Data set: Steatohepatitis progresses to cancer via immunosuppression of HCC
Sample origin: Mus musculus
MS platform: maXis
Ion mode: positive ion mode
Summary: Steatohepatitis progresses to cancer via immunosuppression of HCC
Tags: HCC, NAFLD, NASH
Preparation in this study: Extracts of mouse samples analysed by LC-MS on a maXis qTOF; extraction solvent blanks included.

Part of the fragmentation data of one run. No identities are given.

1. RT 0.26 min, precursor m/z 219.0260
MZ	INTENSITY
219.0256	100
90.9759	12
82.9414	9
147.0193	8
201.1541	8
150.0169	7
149.9895	6
173.0247	5
172.0318	5
200.9727	4
193.1917	4
177.0192	4
192.1198	4
104.1048	4

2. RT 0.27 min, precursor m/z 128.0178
MZ	INTENSITY
128.0186	100
110.0054	49
105.0028	34
86.9900	12
112.1105	9
111.0111	8
84.0784	5

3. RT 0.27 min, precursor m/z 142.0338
MZ	INTENSITY
142.0337	100
124.0231	74
119.0184	34
101.0070	12
125.0202	12
121.1062	11
111.0024	10
125.0556	9
82.0093	7
103.0045	7
120.0326	7
132.0444	7
137.0253	6

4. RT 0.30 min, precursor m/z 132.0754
MZ	INTENSITY
132.0756	100
90.0526	16
114.0890	4
91.0551	1
85.0259	1
123.0777	1

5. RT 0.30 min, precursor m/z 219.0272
MZ	INTENSITY
177.0258	100
147.0128	78
129.0036	60
159.0123	53
200.1062	43
148.0588	42
156.0691	41
191.0365	41
145.0735	37
131.0861	37
202.0765	37
154.0828	36
138.0545	34
182.0780	33

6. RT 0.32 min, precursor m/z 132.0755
MZ	INTENSITY
132.0753	100
114.0896	17
90.0532	15
86.0946	10
85.0817	2
87.0244	2
86.0558	2
85.0251	1
115.0927	1
84.0795	1
105.9238	1
123.0753	1
115.0753	1
116.0611	1

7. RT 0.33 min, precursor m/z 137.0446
MZ	INTENSITY
137.0446	100
119.0331	4
121.0380	3
110.0337	1
94.0377	1

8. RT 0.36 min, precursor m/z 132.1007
MZ	INTENSITY
132.1007	100
86.0941	99
87.0964	3
114.0903	2
90.0525	2

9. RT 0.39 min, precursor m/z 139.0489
MZ	INTENSITY
139.0490	100
121.0372	15
98.9721	1
93.0455	1
137.0442	1
112.0333	1
120.0325	1
107.0509	1
94.0233	1

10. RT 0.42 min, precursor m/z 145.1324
MZ	INTENSITY
145.1329	100
128.1077	51
134.9943	10
87.0425	8
99.0405	7
84.0800	7
127.0414	6
136.9570	6
116.9819	5
130.0473	5
85.0249	4
132.9957	4
142.0343	4
86.0947	4

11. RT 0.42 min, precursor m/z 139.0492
MZ	INTENSITY
139.0494	100
121.0385	16
93.0417	3
98.9714	2
95.0559	2
112.0371	2
107.0549	1
116.9830	1
122.0371	1
104.0419	1
134.9890	1
111.0342	1
120.0404	1
123.0540	1

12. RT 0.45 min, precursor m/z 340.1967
MZ	INTENSITY
132.1015	100
86.0946	20
133.1052	10
84.0760	5
311.0619	5
137.0431	5
204.0836	5
159.0254	5
274.1001	4
322.0952	4
338.1631	4
293.0238	4
321.1209	3
112.0445	3

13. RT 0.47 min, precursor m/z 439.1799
MZ	INTENSITY
231.0843	100
132.1012	30
232.0869	11
137.0449	7
229.0733	5
138.0531	3
233.0903	3
437.1181	3
177.0081	3
231.0286	3
219.1426	3
239.0759	3
81.0336	3
158.0665	3

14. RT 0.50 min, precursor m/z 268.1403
MZ	INTENSITY
137.0446	100
136.0600	22
132.1003	19
138.0456	9
152.0607	7
179.9777	5
193.0254	5
84.0782	5
208.9169	4
133.1034	4
175.9833	4
197.0534	4
176.9886	4
252.0861	4

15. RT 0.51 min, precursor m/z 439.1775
MZ	INTENSITY
231.0841	100
132.1007	20
232.0865	13
137.0434	7
86.0942	5
174.9937	3
233.0887	3
231.0297	3
128.0679	2
263.0577	2
439.1814	2
260.0320	2
381.0499	2
337.2121	2

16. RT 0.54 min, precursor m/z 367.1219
MZ	INTENSITY
159.0263	100
365.0775	25
156.9789	18
367.1180	14
160.1326	14
205.0585	14
132.1009	12
224.0845	12
306.9189	12
199.0579	11
177.0663	11
332.1658	11
365.1110	11
190.1007	10

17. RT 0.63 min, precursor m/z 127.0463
MZ	INTENSITY
127.0468	100
84.9582	25
109.0284	7
94.0150	6
103.9688	4
98.0594	3
102.9604	3
81.0323	3

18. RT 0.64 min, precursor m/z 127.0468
MZ	INTENSITY
127.0492	100
84.9576	13
117.0248	6
110.0588	6
110.0227	5
109.9898	5
80.9930	4
86.9507	4

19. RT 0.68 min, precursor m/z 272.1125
MZ	INTENSITY
272.1111	100
116.0724	32
211.1086	27
255.2375	23
99.0453	16
96.0414	14
190.0946	14
257.1132	14
261.0343	13
255.1400	13
161.1329	12
258.0598	12
260.9948	12
133.0623	12

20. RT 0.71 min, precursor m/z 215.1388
MZ	INTENSITY
215.1365	100
173.9882	30
161.0691	19
116.0687	18
130.0921	16
179.0766	15
155.9985	14
163.0374	14
150.9612	14
169.1037	14
209.0355	13
82.0634	13
125.0939	13
151.9801	13

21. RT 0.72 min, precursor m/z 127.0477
MZ	INTENSITY
127.0490	100
84.9580	10
82.0239	3
102.9672	3
110.0213	2
110.0084	2
109.0240	2

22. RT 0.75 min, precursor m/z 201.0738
MZ	INTENSITY
201.0705	100
173.9830	14
84.0770	12
173.1291	11
195.9632	11
98.9745	9
177.9755	8
86.0913	8
174.9917	7
159.9455	7
177.9534	7
156.1005	7
172.0885	7
177.0010	6

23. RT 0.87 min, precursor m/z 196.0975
MZ	INTENSITY
196.0978	100
173.9859	63
155.9733	22
133.0466	8
150.9678	8
132.9581	7
129.9946	7
96.0424	7
179.0952	6
194.0566	5
101.0578	5
142.9538	5
191.9939	5
171.9908	4

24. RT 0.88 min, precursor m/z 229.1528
MZ	INTENSITY
229.1516	100
113.0335	24
139.0387	20
100.0746	19
142.0870	18
155.0632	15
208.1183	15
85.0822	14
113.0574	14
113.9659	14
221.1134	14
101.0813	14
140.9881	14
206.1639	14

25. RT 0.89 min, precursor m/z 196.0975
MZ	INTENSITY
196.0981	100
173.9834	55
155.9709	32
96.0421	8
101.0597	6
116.9867	5
83.0461	4
129.0999	4
191.9932	4
111.9825	4
150.9672	4
132.9520	3
142.9464	3
155.1154	3

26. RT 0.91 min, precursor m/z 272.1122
MZ	INTENSITY
212.0954	100
116.0692	96
270.2857	96
256.1443	91
165.0650	72
192.0721	72
208.1051	72
121.0317	65
197.0723	65
255.1142	63
127.0388	61
184.0665	61
224.0703	60
242.0268	53

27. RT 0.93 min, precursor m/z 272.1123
MZ	INTENSITY
272.1119	100
210.9409	13
160.9992	12
254.1519	12
262.0589	12
181.0398	11
253.1664	10
253.1121	10
270.1552	9
216.0370	8
150.8297	8
241.1440	8
75.0511	8
123.0404	8

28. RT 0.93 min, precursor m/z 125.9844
MZ	INTENSITY
84.9563	100
102.9700	42
84.8664	5

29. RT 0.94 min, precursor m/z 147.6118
MZ	INTENSITY
107.0472	100
129.1358	24
130.0471	23
109.0606	14
115.0264	13
75.0403	11
120.0787	11
84.0781	10
97.9869	9
121.0591	9
88.0119	8
132.0448	8
129.0469	7
84.9552	6

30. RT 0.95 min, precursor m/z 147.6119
MZ	INTENSITY
107.0473	100
129.1377	39
139.0955	34
112.1129	32
130.0829	14
84.0729	13
95.0540	12
139.0201	10
101.0623	9
133.0320	8
130.0512	8
109.0526	7
131.9990	7
102.9632	6

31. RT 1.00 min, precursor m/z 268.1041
MZ	INTENSITY
136.0609	100
268.1060	55
137.0437	40
152.0547	15
119.0332	3
222.0909	3
120.0790	3
209.0764	3
182.0765	3
251.0947	2
126.0657	2
135.0299	2
249.0943	2
96.0422	2

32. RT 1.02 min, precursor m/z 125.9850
MZ	INTENSITY
84.9570	100
102.9667	15
125.9865	12
103.9483	10
97.0417	8
124.0663	4

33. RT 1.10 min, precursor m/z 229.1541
MZ	INTENSITY
229.1564	100
204.9674	17
211.1052	17
114.0658	16
184.0979	13
134.9970	12
143.1060	12
193.0965	11
183.0750	11
208.0502	10
84.9742	10
164.0905	10
134.0778	8
207.0076	8

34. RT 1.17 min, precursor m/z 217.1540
MZ	INTENSITY
217.1517	100
173.9838	25
170.0933	17
189.0717	12
173.1298	11
192.9810	11
149.0084	10
155.9729	9
132.9574	9
171.1219	9
84.9622	8
187.0523	8
181.0010	7
117.1004	7

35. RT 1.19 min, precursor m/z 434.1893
MZ	INTENSITY
434.1875	100
201.0700	13
169.0969	7
240.1719	5
137.0417	4
323.1550	4
392.1711	4
432.1478	4
272.1039	3
278.0975	3
432.2422	3
268.0543	3
374.1725	3
126.0921	3

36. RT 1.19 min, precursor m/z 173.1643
MZ	INTENSITY
173.1633	100
86.0938	35
143.9965	31
84.9570	30
116.0352	28
155.9753	27
132.9578	23
150.9687	21
156.0994	21
116.0670	21
93.0702	17
168.9792	17
153.9773	17
129.9857	15

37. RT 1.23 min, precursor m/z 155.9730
MZ	INTENSITY
132.9556	100
155.9716	88
150.9685	86
128.0337	40
142.9509	26
88.9683	16
133.0341	16
139.9568	15
128.0066	14
138.0532	14
97.0238	14
127.0746	12
84.0784	11
115.1258	11

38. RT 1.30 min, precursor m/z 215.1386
MZ	INTENSITY
215.1424	100
132.9599	50
192.9798	48
116.0677	41
155.9723	35
150.9708	32
196.0963	31
191.9696	25
198.1117	23
173.9831	22
102.9663	20
142.9505	18
174.9679	17
193.1360	16

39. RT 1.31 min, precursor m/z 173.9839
MZ	INTENSITY
173.9840	100
155.9756	99
131.1189	76
114.0897	59
150.9676	33
165.0046	28
142.9503	24
147.0004	23
170.9713	21
164.9803	21
144.0772	18
151.0791	17
109.0993	17
122.0552	17

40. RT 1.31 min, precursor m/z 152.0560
MZ	INTENSITY
152.0542	100
108.0492	11
103.9953	10
95.0485	9
132.9534	6
150.0142	6
89.0561	6
133.9587	5
123.0764	5
93.9844	3

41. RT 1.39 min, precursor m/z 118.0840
MZ	INTENSITY
118.0847	100
116.9830	13
117.0691	8
118.1190	7
118.0608	5

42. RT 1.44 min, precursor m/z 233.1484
MZ	INTENSITY
233.1508	100
132.0995	23
176.0259	23
208.9812	21
181.0015	17
192.9807	17
140.1077	17
162.9657	17
137.0621	16
86.0947	15
143.9949	13
119.0835	13
137.0967	13
138.0885	12

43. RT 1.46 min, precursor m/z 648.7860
MZ	INTENSITY
301.1416	100
389.1350	37
204.0866	27
186.0745	25
291.1558	22
128.0691	20
433.6847	20
186.0501	17
273.1190	17
302.1448	16
504.2226	12
188.0905	12
138.0536	11
129.0538	11

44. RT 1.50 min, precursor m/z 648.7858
MZ	INTENSITY
301.1392	100
291.1572	39
186.0523	33
204.0872	31
504.2204	25
302.1421	20
389.1296	19
128.0688	19
434.1936	17
170.0799	16
138.0538	16
576.2191	15
186.0742	14
144.0672	12

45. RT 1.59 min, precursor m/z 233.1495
MZ	INTENSITY
233.1509	100
86.0930	28
215.1404	25
132.1015	22
187.1454	22
216.1162	16
137.0554	15
172.0978	14
201.1197	13
149.0817	13
156.0796	13
207.1138	13
158.0785	12
120.0778	11

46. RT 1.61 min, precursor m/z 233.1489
MZ	INTENSITY
233.1506	100
137.0576	32
159.0894	12
132.0964	12
214.1171	11
187.1478	11
132.0555	11
216.1218	10
189.0469	10
156.0986	9
167.0060	9
211.1198	8
110.0651	8
96.0422	8

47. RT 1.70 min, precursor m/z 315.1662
MZ	INTENSITY
114.0639	100
315.1630	39
116.0669	25
313.1389	17
297.1519	15
313.1779	14
137.0575	12
217.1161	12
179.0677	11
201.1249	9
145.0762	9
143.1148	9
84.0783	9
235.1083	8

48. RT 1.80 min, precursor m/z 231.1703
MZ	INTENSITY
86.0941	100
231.1716	77
87.0970	9
185.1586	6
116.0660	5
84.0807	4
84.0430	3
189.1011	3
85.0250	3
153.0921	3
78.0726	3
115.1257	3
216.8564	3
178.0369	3

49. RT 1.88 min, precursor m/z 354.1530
MZ	INTENSITY
224.0889	100
354.1512	96
147.0577	56
336.1438	48
352.1907	36
352.2209	35
352.1574	28
120.0770	20
118.0311	19
86.0924	17
170.0829	17
136.0741	16
182.0788	16
116.0694	14

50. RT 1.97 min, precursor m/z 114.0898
MZ	INTENSITY
114.0911	100
96.0804	8
90.9451	5
92.0576	4
111.9643	3
97.0654	3
82.0710	2

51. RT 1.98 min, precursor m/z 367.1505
MZ	INTENSITY
367.1528	100
217.0975	31
347.1270	29
230.0821	25
156.0792	22
365.1746	22
130.0643	21
357.1893	19
202.0872	18
144.0790	17
84.0790	16
247.1120	16
254.0774	14
212.0710	14

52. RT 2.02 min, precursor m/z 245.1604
MZ	INTENSITY
245.1584	100
114.0643	37
86.0934	11
178.0829	7
218.1181	7
147.1092	7
84.0781	6
225.0855	6
227.0814	6
222.1193	5
110.0690	5
203.1429	5
218.0791	5
129.0588	5

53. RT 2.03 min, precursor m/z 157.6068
MZ	INTENSITY
135.1055	100
84.0425	25
84.0826	20
112.1003	16
86.0936	16
155.1340	13
136.0994	13
106.0619	12
155.0228	11
155.1128	10
96.0407	9
87.0866	9
129.0828	9
138.1075	9

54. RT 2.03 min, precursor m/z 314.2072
MZ	INTENSITY
314.2086	100
269.1843	35
116.0684	32
114.0649	17
270.1921	16
122.0949	14
173.1290	14
206.0874	14
312.1699	11
163.0849	11
86.0952	9
295.1092	8
223.1816	8
312.6773	8

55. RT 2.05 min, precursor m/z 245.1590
MZ	INTENSITY
245.1583	100
86.0928	49
120.0779	30
114.0640	26
146.0602	22
202.0873	22
84.0768	20
166.0835	20
128.0624	19
227.0891	19
130.0861	17
235.1527	16
226.0984	16
129.1066	15

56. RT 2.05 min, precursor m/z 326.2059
MZ	INTENSITY
213.1246	100
324.1573	56
324.1867	53
251.0870	43
211.1443	38
116.0677	37
120.0794	33
110.0695	26
266.1053	25
214.1322	24
136.0727	24
324.1003	23
183.1502	22
189.0326	22

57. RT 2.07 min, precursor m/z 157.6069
MZ	INTENSITY
84.0774	100
155.1166	54
147.0255	49
151.1205	43
112.1026	38
140.1002	38
145.0414	38
96.0670	37
144.0959	37
127.0692	35
118.9656	32
133.9699	31
125.0009	29
149.1663	25

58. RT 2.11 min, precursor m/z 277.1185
MZ	INTENSITY
277.1193	100
84.0792	43
129.0965	38
144.0806	26
247.0755	25
188.0678	24
86.0931	21
171.1143	20
231.1145	20
259.1033	20
268.1539	20
202.1207	20
136.0728	19
146.0595	19

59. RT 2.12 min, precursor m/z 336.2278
MZ	INTENSITY
336.2278	100
206.1186	50
207.1205	14
334.1425	11
334.1731	10
187.0683	6
136.0743	5
116.0691	5
317.0893	5
246.1053	5
149.0581	5
190.0966	5
316.1654	5
334.7010	5

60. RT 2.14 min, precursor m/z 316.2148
MZ	INTENSITY
316.2133	100
216.1227	51
176.0910	19
116.0693	16
86.0942	15
173.1279	13
314.1030	13
227.1765	13
201.1224	12
298.1131	12
136.0726	10
159.0611	10
199.1820	8
314.1440	8

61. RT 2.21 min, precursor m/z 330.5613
MZ	INTENSITY
162.0547	100
208.0586	39
282.0296	36
190.0489	20
264.0174	19
300.0398	11
254.0388	10
202.0183	10
86.0947	8
163.0570	8
192.0305	7
116.0681	7
220.0264	6
116.0514	6

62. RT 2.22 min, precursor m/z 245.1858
MZ	INTENSITY
86.0938	100
245.1879	53
236.0394	46
162.0555	42
220.0315	6
219.1129	5
136.0763	5
144.0446	4
87.0954	4
198.1228	4
200.1881	4
199.9997	4
227.0885	4
110.0722	3

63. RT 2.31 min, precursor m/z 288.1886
MZ	INTENSITY
116.0686	100
86.0941	94
288.1855	93
143.1168	89
129.1001	73
157.0953	69
286.1756	56
132.1017	35
286.1198	29
171.1145	27
243.1131	27
128.1058	25
84.0782	24
228.1125	21

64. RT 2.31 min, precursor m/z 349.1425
MZ	INTENSITY
206.1160	100
331.1293	94
114.0645	64
347.1877	60
347.1286	56
248.1447	52
116.0692	47
86.0931	36
266.1482	35
159.0929	35
230.0815	33
129.1026	30
176.0809	30
330.1478	30

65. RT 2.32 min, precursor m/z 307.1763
MZ	INTENSITY
307.1750	100
112.0841	19
84.0781	15
176.0702	11
263.1376	10
146.0253	6
171.1476	6
289.1190	5
305.1482	4
130.0626	4
86.0941	4
137.0572	4
305.1975	3
261.1298	3

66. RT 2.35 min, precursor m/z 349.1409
MZ	INTENSITY
347.1212	100
349.1418	53
116.0683	41
331.1274	34
211.0896	34
347.1607	22
84.0764	21
206.1167	21
129.1017	21
265.0955	16
210.0744	15
334.1410	15
347.1871	15
194.0813	14

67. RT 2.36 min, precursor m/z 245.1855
MZ	INTENSITY
245.1868	100
86.0939	73
87.0944	12
221.1213	9
205.1434	7
226.1143	7
227.0574	7
84.0450	7
185.1044	6
136.0996	6
227.1050	6
200.1225	5
182.0568	5
165.1655	5

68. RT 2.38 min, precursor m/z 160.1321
MZ	INTENSITY
160.1316	100
86.0944	65
131.9826	9
97.9647	8
87.0398	8
114.0889	7
113.0572	6
104.0518	6
95.0052	5
133.0630	5
137.0908	2

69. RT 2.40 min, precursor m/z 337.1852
MZ	INTENSITY
337.1854	100
322.1360	23
120.0783	19
335.1172	19
86.0926	18
129.0998	16
126.0518	15
186.1301	15
335.1490	15
112.0851	14
335.1693	14
335.2221	14
84.0412	13
247.1833	11

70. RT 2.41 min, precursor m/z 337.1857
MZ	INTENSITY
337.1891	100
112.0861	25
335.1632	17
167.0750	16
322.1417	13
335.2062	13
129.0984	12
335.6642	12
311.1800	12
147.1081	12
318.1394	11
333.1635	11
216.0941	11
84.0415	10

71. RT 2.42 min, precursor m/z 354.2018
MZ	INTENSITY
354.2023	100
308.1993	34
116.0692	22
352.1617	21
234.1480	17
352.2247	13
352.6991	12
309.1592	11
336.1826	11
123.0489	10
133.0650	10
352.1237	9
147.0448	9
244.1339	9

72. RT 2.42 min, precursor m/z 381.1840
MZ	INTENSITY
381.1848	100
379.2064	23
86.0938	20
143.1171	16
379.1764	13
217.0617	11
379.1502	11
129.0962	9
379.6708	9
144.0800	9
364.1378	9
119.0859	9
171.1194	9
379.2561	8

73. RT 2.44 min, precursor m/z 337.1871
MZ	INTENSITY
335.1523	100
337.1872	61
335.1996	36
235.1058	32
120.0814	30
116.0678	28
112.0844	24
179.0820	22
262.1586	19
322.1405	18
86.0944	18
261.1626	18
317.1444	17
176.0709	16

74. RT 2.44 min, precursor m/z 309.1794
MZ	INTENSITY
309.1748	100
307.1679	71
116.0683	61
307.1353	50
86.0932	48
187.1084	43
201.1161	33
121.0781	32
156.0770	30
264.1716	30
153.1358	28
246.1655	28
252.0720	27
120.0798	24

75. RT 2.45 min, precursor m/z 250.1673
MZ	INTENSITY
107.0474	100
250.1649	29
176.1399	17
84.0782	16
112.1096	11
234.1568	10
206.1153	10
233.0952	10
108.0520	8
216.1386	7
193.1240	7
242.1407	7
129.1365	6
153.1346	6

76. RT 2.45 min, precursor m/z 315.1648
MZ	INTENSITY
278.1024	100
236.0909	93
253.1187	89
114.0654	84
313.1366	69
315.1646	56
260.0918	41
279.1049	39
86.0928	33
208.0972	30
164.1074	30
210.1117	29
277.1177	28
250.1064	28

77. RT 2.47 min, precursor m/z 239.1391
MZ	INTENSITY
239.1361	100
194.1194	40
175.1190	30
126.0499	25
221.1192	25
221.0663	24
173.9760	20
217.7815	17
178.1223	17
211.1455	15
108.0526	15
112.0768	15
193.1200	15
198.1073	15

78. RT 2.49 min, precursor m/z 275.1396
MZ	INTENSITY
275.1387	100
273.1819	58
200.0682	12
129.1019	10
257.1378	10
268.1517	10
255.1806	10
227.0968	9
242.0851	9
200.1211	9
210.1486	9
163.0374	8
268.1213	8
191.0057	7

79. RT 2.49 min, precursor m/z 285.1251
MZ	INTENSITY
285.1215	100
86.0931	67
283.1635	28
267.1172	26
235.1429	25
154.1266	25
116.0667	23
253.0904	22
130.0638	21
206.0822	18
134.0639	17
158.1243	16
275.1239	16
122.0195	15

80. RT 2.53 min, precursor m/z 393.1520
MZ	INTENSITY
393.1552	100
216.0862	57
300.1078	32
391.2018	21
230.1028	17
240.0893	15
86.0961	14
303.1626	11
391.1558	11
359.1541	10
84.0785	9
120.0771	9
175.1192	9
213.1208	8

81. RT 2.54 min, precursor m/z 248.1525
MZ	INTENSITY
248.1531	100
225.0907	58
229.2016	25
155.1171	23
226.0937	11
112.1102	6
240.1407	6
227.1486	6
129.1370	4
119.0473	4
230.2053	4
120.0539	3
84.0786	2
197.1284	2

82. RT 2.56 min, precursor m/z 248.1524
MZ	INTENSITY
248.1526	100
225.0906	58
229.2015	25
155.1167	16
226.0931	11
112.1105	7
227.1490	6
240.1418	6
119.0484	5
129.1369	4
210.0684	3
212.1752	3
230.2053	3
207.0792	3

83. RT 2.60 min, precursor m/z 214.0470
MZ	INTENSITY
214.0473	100
192.1284	19
209.9845	18
110.0596	17
177.0909	16
191.9753	14
168.1445	13
201.1134	13
175.0441	12
189.9951	12
195.1339	11
91.9940	11
122.0166	10
156.0778	10

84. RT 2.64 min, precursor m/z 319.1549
MZ	INTENSITY
149.0595	100
150.0592	40
234.1455	35
302.1489	23
317.1547	23
116.0691	21
145.0647	21
147.0813	21
129.0993	19
158.1160	19
317.1051	19
173.0989	18
300.2018	18
273.1623	17

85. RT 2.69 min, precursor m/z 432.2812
MZ	INTENSITY
415.2541	100
432.2841	51
89.0577	31
430.2509	21
133.0866	20
430.2159	13
416.2465	12
86.0945	11
250.0973	10
430.1855	10
84.0791	8
413.1535	8
177.0529	8
259.1377	8

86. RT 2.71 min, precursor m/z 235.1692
MZ	INTENSITY
235.1680	100
135.1151	18
199.1458	14
175.1483	12
178.1147	12
221.9913	11
119.0847	11
191.1405	9
217.1483	9
173.1289	9
176.1296	9
129.1016	8
207.8158	8
196.1389	8

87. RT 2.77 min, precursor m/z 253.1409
MZ	INTENSITY
253.1409	100
190.0387	16
209.0846	14
232.1686	13
135.0815	11
168.0627	11
251.1780	11
208.1129	10
233.2820	10
161.1336	9
119.0843	9
187.1422	9
215.1121	9
138.0636	9

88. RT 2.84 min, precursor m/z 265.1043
MZ	INTENSITY
265.1076	100
84.0806	30
263.1830	30
82.0623	22
166.0855	22
192.1101	21
120.0792	20
224.1040	19
244.1528	19
139.0473	18
147.1066	16
150.0911	16
112.0977	16
216.0333	15

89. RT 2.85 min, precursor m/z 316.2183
MZ	INTENSITY
314.2080	100
316.2156	75
130.0829	56
86.0933	56
277.0842	40
159.0915	36
185.1286	35
301.1519	33
121.0838	32
172.1097	32
251.0898	30
188.0745	25
297.0918	24
165.0558	24

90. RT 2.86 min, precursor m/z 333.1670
MZ	INTENSITY
333.1666	100
291.1454	86
259.1184	47
302.1272	37
120.0777	15
316.1331	13
331.1608	13
141.0755	13
318.1397	12
182.0742	12
137.0613	12
260.1077	12
132.0897	11
174.0840	11

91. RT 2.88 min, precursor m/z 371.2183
MZ	INTENSITY
353.2089	100
355.2256	83
84.0778	53
289.1905	41
243.1339	34
307.2030	33
354.2097	20
86.0944	20
369.2195	20
309.2195	19
160.0978	18
134.0970	17
369.1640	16
299.1646	16
